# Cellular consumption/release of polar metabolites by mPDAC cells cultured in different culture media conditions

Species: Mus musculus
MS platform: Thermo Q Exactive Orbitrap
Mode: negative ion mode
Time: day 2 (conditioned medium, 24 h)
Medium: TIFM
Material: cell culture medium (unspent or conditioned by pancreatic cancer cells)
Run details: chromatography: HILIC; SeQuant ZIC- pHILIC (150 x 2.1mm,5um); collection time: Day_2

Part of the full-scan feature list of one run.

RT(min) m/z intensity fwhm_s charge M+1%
5.45 481.198 9.1e4 22 1 24
5.45 304.081 8.9e4 18 1 14
5.45 173.103 6.4e4 16 - -
5.45 147.046 6.3e4 17 - -
5.45 325.047 6.3e4 17 - -
5.45 569.259 5.9e4 20 1 31
5.45 286.070 4.9e4 14 - -
5.45 509.118 4.9e4 14 - -
5.45 365.050 4.2e4 19 - -
5.45 349.075 4.0e4 14 - -
5.45 415.070 3.6e4 20 - -
5.45 591.111 3.2e4 12 - -
5.45 112.018 2.7e4 20 - -
5.45 472.070 2.5e4 14 - -
5.45 179.086 2.3e4 14 - -
5.45 531.099 2.2e4 13 - -
5.45 739.195 2.0e4 11 - -
5.47 166.019 9.3e4 17 - -
5.47 133.062 9.2e4 16 - -
5.47 381.010 6.3e4 20 - -
5.47 200.058 4.3e4 17 - -
5.47 669.089 3.6e4 13 - -
5.47 369.021 2.7e4 20 - -
5.47 446.999 2.3e4 20 - -
5.47 371.012 2.3e4 22 - -
5.49 487.136 1.8e5 13 1 21
5.49 494.125 7.5e4 12 - -
5.49 434.091 4.7e4 16 - -
5.49 164.066 3.6e4 11 - -
5.49 170.033 3.1e4 18 - -
5.49 668.091 2.1e4 10 - -
5.51 348.071 2.4e5 18 - -
5.51 324.989 1.8e5 22 - -
5.51 190.020 1.1e5 19 - -
5.51 342.991 7.5e4 16 - -
5.51 305.039 6.7e4 22 - -
5.51 265.077 5.2e4 20 - -
5.51 181.052 4.9e4 18 - -
5.51 424.020 4.1e4 23 - -
5.51 443.027 3.2e4 22 - -
5.51 541.226 3.1e4 20 - -
5.51 137.942 2.8e4 26 - -
5.53 425.017 1.6e5 20 1 20
5.53 327.047 9.5e4 18 - -
5.53 410.091 4.1e4 13 - -
5.53 583.275 3.2e4 19 - -
5.53 110.026 2.4e4 13 - -
5.53 104.004 2.2e4 14 - -
5.55 502.994 5.5e4 20 1 23
5.55 102.057 4.3e4 69 - -
5.55 159.475 3.6e4 25 - -
5.55 325.549 2.2e4 16 - -
5.57 163.063 1.0e5 16 - -
5.57 555.243 6.1e4 22 1 34
5.57 192.034 2.2e4 17 - -
5.59 475.118 9.9e4 11 1 19
5.59 413.171 2.0e4 20 - -
5.61 598.984 3.5e4 23 - -
5.63 231.046 1.0e5 18 1 12
5.63 135.946 5.9e4 27 - -
5.63 326.044 3.1e4 16 - -
5.63 422.091 2.5e4 6 - -
5.63 145.985 2.0e4 26 - -
5.65 392.144 1.3e5 13 1 12
5.65 196.030 9.5e4 17 - -
5.65 165.021 2.2e4 144 - -
5.65 173.047 2.2e4 19 - -
5.67 386.124 1.1e5 13 1 18
5.67 351.863 3.1e4 14 - -
5.67 334.956 2.3e4 8 - -
5.71 170.998 2.1e5 153 - -
5.71 76.971 1.6e5 12 - -
5.71 209.117 6.8e4 18 - -
5.71 405.013 4.5e4 13 - -
5.71 277.966 3.9e4 16 - -
5.71 270.891 3.4e4 19 - -
5.71 637.905 3.0e4 11 - -
5.71 94.991 2.3e4 36 - -
5.71 350.363 2.1e4 45 - -
5.73 192.913 1.1e5 51 - -
5.73 174.956 7.3e4 38 - -
5.73 178.019 6.4e4 14 - -
5.73 119.051 6.2e4 16 - -
5.73 147.069 5.6e4 16 - -
5.73 198.026 3.5e4 14 - -
5.73 137.988 2.4e4 65 - -
5.73 753.660 2.2e4 29 - -
5.73 312.175 2.1e4 22 - -
5.75 322.039 2.3e5 12 - -
5.75 316.019 2.1e5 14 1 9
5.75 379.104 9.8e4 17 1 22
5.75 208.936 7.2e4 34 - -
5.75 254.884 7.1e4 33 - -
5.75 74.024 5.7e4 13 - -
5.75 310.905 3.5e4 31 - -
5.75 337.030 3.4e4 15 - -
5.75 402.119 3.4e4 13 - -
5.75 323.039 2.5e4 12 - -
5.75 181.030 2.4e4 11 - -
5.75 499.153 2.2e4 13 - -
5.75 174.964 2.2e4 19 - -
5.75 144.031 2.0e4 27 - -
5.77 232.927 1.2e5 34 - -
5.77 273.885 1.1e5 44 - -
5.77 91.041 1.0e5 16 - -
5.77 350.864 8.3e4 23 - -
5.77 411.093 7.9e4 25 - -
5.77 252.886 6.6e4 33 - -
5.77 210.933 3.7e4 21 - -
5.77 400.017 2.8e4 8 - -
5.77 393.997 2.5e4 13 - -
5.77 248.082 2.0e4 21 - -
5.79 278.092 2.8e4 15 - -
5.79 109.059 2.3e4 15 - -
5.81 336.901 9.8e4 45 - -
5.81 332.014 7.9e4 14 - -
5.81 135.037 6.0e4 19 - -
5.81 135.026 5.6e4 17 - -
5.81 106.051 4.1e4 14 - -
5.81 485.137 2.5e4 25 - -
5.81 226.085 2.0e4 17 - -
5.83 250.953 3.4e4 15 - -
5.83 227.131 2.3e4 20 - -
5.83 93.047 2.2e4 11 - -
5.85 173.959 9.8e4 38 - -
5.85 188.094 4.8e4 35 - -
5.85 184.063 3.8e4 38 - -
5.85 207.006 3.3e4 10 - -
5.85 135.048 2.7e4 12 - -
5.87 126.021 1.3e5 17 1 15
5.87 131.038 1.1e5 17 - -
5.87 197.007 1.0e5 21 - -
5.87 284.112 3.6e4 14 - -
5.87 637.886 2.6e4 15 - -
5.87 237.000 2.2e4 17 - -
5.89 343.075 3.9e4 26 - -
5.89 104.004 2.4e4 12 - -
5.89 242.105 2.3e4 41 - -
5.89 473.057 2.2e4 13 - -
5.89 81.046 2.1e4 11 - -
5.89 163.064 2.1e4 8 - -
5.89 356.978 2.0e4 14 - -
5.91 308.999 1.9e5 19 - -
5.91 271.072 1.8e5 14 1 12
5.91 136.029 1.7e5 17 - -
5.91 315.036 1.3e5 14 1 15
5.91 337.018 8.1e4 15 - -
5.91 234.958 7.0e4 19 - -
5.91 158.047 6.6e4 18 - -
5.91 412.973 3.0e4 12 - -
5.91 451.076 3.0e4 11 - -
5.91 373.166 2.6e4 12 - -
5.91 162.031 2.3e4 13 - -
5.93 416.945 3.0e4 17 - -
5.93 380.909 2.8e4 19 - -
5.93 298.071 2.6e4 14 - -
5.95 135.038 9.5e4 14 - -
5.95 219.015 6.8e4 23 - -
5.95 135.012 2.0e4 10 - -
5.97 223.966 2.3e4 13 - -
5.99 94.985 4.5e4 13 - -
6.01 154.949 8.7e4 37 - -
6.01 201.059 7.1e4 28 - -
6.01 92.031 6.5e4 8 - -
6.01 94.978 5.1e4 20 - -
6.01 205.073 4.1e4 8 - -
6.01 257.927 2.4e4 30 - -
6.03 271.977 6.9e4 9 - -
6.03 347.959 3.0e4 5 - -
6.03 138.972 2.5e4 37 - -
6.05 444.944 1.5e5 12 1 27
6.05 262.992 6.6e4 13 - -
6.05 117.020 5.9e4 156 - -
6.05 80.966 5.2e4 13 - -
6.05 414.879 4.4e4 13 - -
6.05 200.063 2.2e4 9 - -
6.05 411.494 2.0e4 6 - -
6.07 348.956 1.7e5 11 1 16
6.07 291.998 1.6e5 14 - -
6.07 273.988 1.3e5 13 - -
6.07 365.970 9.9e4 13 - -
6.07 130.082 7.4e4 8 - -
6.07 192.003 5.2e4 6 - -
6.07 244.966 5.2e4 8 - -
6.07 237.007 3.1e4 7 - -
6.09 287.992 2.2e5 14 - -
6.09 269.981 1.7e5 11 - -
6.09 289.988 1.3e5 9 1 19
6.09 276.934 1.0e5 44 - -
6.09 369.976 9.1e4 13 - -
6.09 423.932 8.7e4 18 - -
6.09 166.959 7.6e4 18 - -
6.09 166.083 7.1e4 19 - -
6.09 291.002 6.0e4 11 - -
6.09 225.065 5.1e4 5 - -
6.09 266.128 5.1e4 7 - -
6.09 290.985 4.6e4 13 - -
6.09 272.974 4.6e4 7 - -
6.09 124.002 4.0e4 12 - -
6.09 156.965 2.9e4 8 - -
6.11 89.011 1.2e5 15 - -
6.13 258.923 7.8e4 50 - -
6.13 89.001 6.6e4 9 - -
6.13 188.941 6.4e4 9 - -
6.13 294.403 6.1e4 21 - -
6.15 193.000 2.1e5 22 - -
6.15 136.109 8.9e4 14 - -
6.15 340.996 7.9e4 8 - -
6.15 662.409 7.8e4 9 - -
6.15 159.537 7.6e4 9 - -
6.15 586.765 5.6e4 20 - -
6.15 340.969 5.2e4 8 - -
6.15 96.986 5.2e4 116 - -
6.15 85.030 5.1e4 11 - -
6.15 105.986 4.9e4 16 - -
6.15 79.106 4.3e4 19 - -
6.15 104.414 3.5e4 8 - -
6.17 118.032 2.0e5 20 - -
6.17 179.058 2.0e5 14 - -
6.17 350.364 8.6e4 18 - -
6.17 210.014 8.5e4 22 - -
6.17 131.085 6.4e4 9 - -
6.17 205.875 6.0e4 14 - -
6.17 287.176 5.8e4 20 - -
6.17 506.352 5.6e4 19 - -
6.17 107.594 5.1e4 20 - -
6.17 149.317 4.9e4 15 - -
6.17 81.553 4.2e4 8 - -
6.17 138.430 4.0e4 12 - -
6.17 185.014 3.9e4 19 - -
6.18 89.031 2.2e5 12 - -
6.18 136.042 1.5e5 15 - -
6.18 662.401 1.1e5 12 - -
6.18 294.398 7.2e4 11 - -
6.18 168.752 7.0e4 18 - -
6.18 115.973 6.8e4 12 - -
6.18 216.296 6.8e4 16 - -
6.18 753.675 6.7e4 21 - -
6.18 469.733 6.1e4 13 - -
6.18 264.922 6.0e4 15 - -
6.18 74.213 6.0e4 18 - -
6.18 188.418 5.9e4 21 - -
6.18 227.529 5.6e4 21 - -
6.18 165.602 5.5e4 19 - -
6.18 140.834 5.2e4 7 - -
6.18 115.928 5.1e4 14 - -
6.18 150.205 4.9e4 19 - -
6.18 115.965 4.8e4 9 - -
6.18 138.024 4.5e4 11 - -
6.18 167.022 4.3e4 13 - -
6.18 74.208 3.7e4 12 - -
6.20 94.040 2.1e5 19 - -
6.20 89.003 1.7e5 12 - -
6.20 159.478 1.6e5 13 - -
6.20 423.960 1.0e5 7 - -
6.20 334.982 9.8e4 9 - -
6.20 523.381 7.8e4 12 - -
6.20 124.008 6.0e4 8 - -
6.20 85.204 6.0e4 8 - -
6.20 128.693 5.5e4 9 - -
6.20 256.745 5.4e4 14 - -
6.20 128.692 5.3e4 20 - -
6.20 74.843 4.9e4 19 - -
6.20 130.846 4.9e4 16 - -
6.20 173.091 4.8e4 19 - -
6.20 395.756 4.7e4 12 - -
6.20 119.947 4.4e4 11 - -
6.22 306.060 2.1e5 15 - -
6.22 132.036 1.3e5 19 - -
6.22 190.045 1.2e5 13 - -
6.22 182.068 1.1e5 14 - -
6.22 214.020 1.1e5 13 - -
6.22 865.187 9.2e4 21 - -
6.22 170.041 8.6e4 24 - -
6.22 350.358 8.4e4 22 - -
6.22 159.416 7.8e4 20 - -
6.22 117.035 7.0e4 16 - -
6.22 71.014 6.6e4 21 - -
6.22 92.471 6.1e4 19 - -
6.22 168.753 5.7e4 15 - -
6.22 136.086 5.5e4 21 - -
6.22 85.250 4.9e4 12 - -
6.22 320.558 4.7e4 15 - -
6.22 86.021 4.6e4 11 - -
6.22 72.690 4.6e4 15 - -
6.22 179.924 4.5e4 11 - -
6.22 72.391 4.5e4 8 - -
6.22 70.628 3.4e4 16 - -
6.22 75.796 3.3e4 7 - -
6.24 87.010 2.0e5 22 - -
6.24 114.025 1.9e5 18 - -
6.24 159.475 1.8e5 9 - -
6.24 159.419 6.6e4 13 - -
6.24 196.010 6.3e4 19 - -
6.24 250.851 6.2e4 20 - -
6.24 221.007 5.9e4 20 - -
6.24 162.539 5.8e4 19 - -
6.24 85.197 5.4e4 18 - -
6.24 197.527 5.0e4 22 - -
6.24 220.010 4.7e4 13 - -
6.26 159.534 8.3e4 14 - -
6.26 184.704 6.5e4 16 - -
6.26 192.003 6.2e4 12 - -
6.26 360.121 6.1e4 13 - -
6.26 88.799 4.7e4 5 - -
6.26 85.186 4.6e4 8 - -
6.26 82.637 4.5e4 19 - -
6.26 166.995 4.4e4 12 - -
6.26 271.321 4.2e4 9 - -
6.26 71.795 3.9e4 11 - -
6.26 74.227 3.7e4 8 - -
6.26 73.909 3.6e4 18 - -
6.28 89.037 2.3e5 13 - -
6.28 256.742 6.4e4 15 - -
6.28 211.733 6.0e4 20 - -
6.28 192.245 5.7e4 19 - -
6.28 411.496 5.0e4 13 - -
6.28 436.948 5.0e4 9 - -
6.28 146.693 4.8e4 21 - -
6.28 152.923 4.3e4 21 - -
6.28 176.458 4.2e4 19 - -
6.28 143.109 3.5e4 49 - -
6.30 232.614 7.2e4 19 - -
6.30 469.739 7.1e4 16 - -
6.30 384.524 6.7e4 19 - -
6.30 662.391 6.4e4 8 - -
6.30 301.905 6.2e4 11 - -
6.30 245.160 6.1e4 7 - -
6.30 144.137 5.8e4 21 - -
6.30 638.230 5.1e4 21 - -
6.30 133.802 5.0e4 11 - -
6.30 152.012 4.5e4 12 - -
6.32 89.036 2.5e5 16 - -
6.32 423.938 1.4e5 8 - -
6.32 753.653 7.6e4 12 - -
6.32 261.006 5.4e4 8 - -
6.32 115.968 4.9e4 7 - -
6.34 159.473 1.3e5 14 - -
6.36 76.971 1.5e5 20 - -
6.36 237.960 7.7e4 31 - -
6.36 124.985 7.1e4 8 - -
6.36 140.049 4.8e4 5 - -
6.36 74.218 3.6e4 4 - -
6.36 159.469 3.4e4 7 - -
6.36 125.901 2.9e4 9 - -
6.38 89.038 1.2e5 20 - -
6.38 357.941 3.6e4 13 - -
6.38 167.058 2.8e4 8 - -
6.40 224.024 1.6e5 5 - -
6.40 209.951 1.2e5 7 - -
6.40 247.065 1.1e5 18 - -
6.40 129.057 5.2e4 25 - -
6.40 254.884 4.4e4 15 - -
6.42 339.930 5.7e4 12 - -
6.42 96.986 4.9e4 40 - -
6.42 243.901 4.8e4 7 - -
6.42 154.089 3.2e4 50 - -
6.42 148.971 3.0e4 9 - -
6.42 145.972 2.6e4 12 - -
6.42 268.948 2.6e4 8 - -
6.44 264.111 1.2e5 15 - -
6.44 212.043 9.3e4 33 - -
6.44 158.120 7.0e4 15 - -
6.44 161.915 4.2e4 19 - -
6.46 202.110 9.4e4 15 - -
6.46 160.099 7.9e4 17 - -
6.46 204.089 5.1e4 17 - -
6.46 348.094 2.6e4 12 - -
6.46 91.041 2.4e4 6 - -
6.48 115.004 2.3e4 12 - -
6.48 281.251 2.2e4 17 - -
6.50 237.952 2.2e5 25 - -
6.50 314.933 6.1e4 21 - -
6.50 252.886 4.9e4 14 - -
6.50 295.923 3.6e4 20 - -
6.50 637.897 3.4e4 6 - -
6.50 143.036 2.2e4 30 - -
6.50 165.080 2.2e4 17 - -
6.50 235.968 2.1e4 10 - -
6.52 215.067 2.8e4 6 - -
6.54 119.036 5.4e4 27 - -
6.54 122.969 4.3e4 51 - -
6.54 157.978 4.1e4 27 - -
6.54 315.930 4.0e4 19 - -
6.54 157.125 2.6e4 44 - -
6.54 523.381 2.1e4 14 - -
6.56 76.971 1.6e5 10 - -
6.56 130.083 6.5e4 10 - -
6.56 94.978 5.1e4 19 - -
6.56 129.020 3.2e4 17 - -
6.56 115.004 2.9e4 11 - -
6.56 356.174 2.7e4 23 - -
6.58 94.993 2.1e4 6 - -
6.58 91.023 2.1e4 10 - -
6.60 637.878 3.7e4 7 - -
6.60 284.270 3.5e4 40 - -
6.60 131.085 2.8e4 17 - -
6.60 124.008 2.7e4 33 - -
6.60 284.038 2.6e4 20 - -
6.62 136.108 9.5e4 17 - -
